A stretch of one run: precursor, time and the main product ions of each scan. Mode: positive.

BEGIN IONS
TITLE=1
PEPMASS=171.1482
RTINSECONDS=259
55.0647 31
89.0723 128
171.1483 942
171.1520 999
END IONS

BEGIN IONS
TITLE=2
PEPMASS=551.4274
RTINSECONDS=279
147.1112 98
175.1489 201
283.2076 98
495.3626 49
507.7822 49
507.8299 49
525.7842 49
533.3795 49
533.4480 49
534.1564 49
534.2446 49
542.9107 49
549.7567 49
551.4209 999
551.4308 749
END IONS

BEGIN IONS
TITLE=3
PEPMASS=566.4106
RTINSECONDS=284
456.3214 64
548.3762 132
564.6412 32
564.6747 32
566.4052 596
566.4119 999
END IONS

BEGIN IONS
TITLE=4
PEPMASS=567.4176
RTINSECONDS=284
105.0700 47
351.2564 93
523.8491 47
526.1735 47
545.8848 47
549.0617 47
549.3597 47
549.3895 145
549.3995 145
549.4193 145
549.4260 145
567.4215 999
END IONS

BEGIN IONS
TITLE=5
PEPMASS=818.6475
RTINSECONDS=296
133.0865 25
317.2025 25
703.6033 25
712.8568 25
714.7480 25
818.6389 999
818.6511 493
END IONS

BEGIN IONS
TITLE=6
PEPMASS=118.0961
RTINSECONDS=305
59.0740 196
72.0795 304
86.0958 999
86.0998 803
100.1158 196
101.1149 196
101.1206 304
101.1277 206
118.0966 627
END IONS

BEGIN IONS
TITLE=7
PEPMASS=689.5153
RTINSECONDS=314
149.1334 60
298.1733 60
586.0595 60
601.2302 60
606.7687 60
689.5120 999
689.5231 740
END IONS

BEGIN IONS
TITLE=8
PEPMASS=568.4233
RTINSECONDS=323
476.3576 209
551.4219 102
568.4153 836
568.4220 999
END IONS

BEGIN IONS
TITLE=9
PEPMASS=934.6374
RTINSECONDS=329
396.2148 31
527.2894 61
637.3113 61
748.7850 31
749.4076 61
931.7495 64
931.7970 64
934.6284 712
934.6457 999
END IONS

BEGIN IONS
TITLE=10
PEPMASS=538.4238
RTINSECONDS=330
207.0328 89
505.1174 138
521.1259 182
536.7488 89
538.4163 999
538.4294 497
END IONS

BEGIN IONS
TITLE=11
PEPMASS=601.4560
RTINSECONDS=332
73.0714 44
601.4595 999
END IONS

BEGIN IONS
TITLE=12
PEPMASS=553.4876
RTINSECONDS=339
536.4413 107
536.4478 142
536.4576 211
536.4740 142
553.4798 826
553.4865 999
553.4931 792
END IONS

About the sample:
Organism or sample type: Homo sapiens
Preparation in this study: Plasma lipid extraction; UPLC (ACQUITY H-Class) coupled to TripleTOF 5600 mass spectrometer.
Clinical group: cervical intraepithelial neoplasia grade 2/3
Material: plasma
Dataset: Comparable plasma lipid changes in patients with high-grade cervical intraepithelial neoplasia and patients with cervical cancer
MassIVE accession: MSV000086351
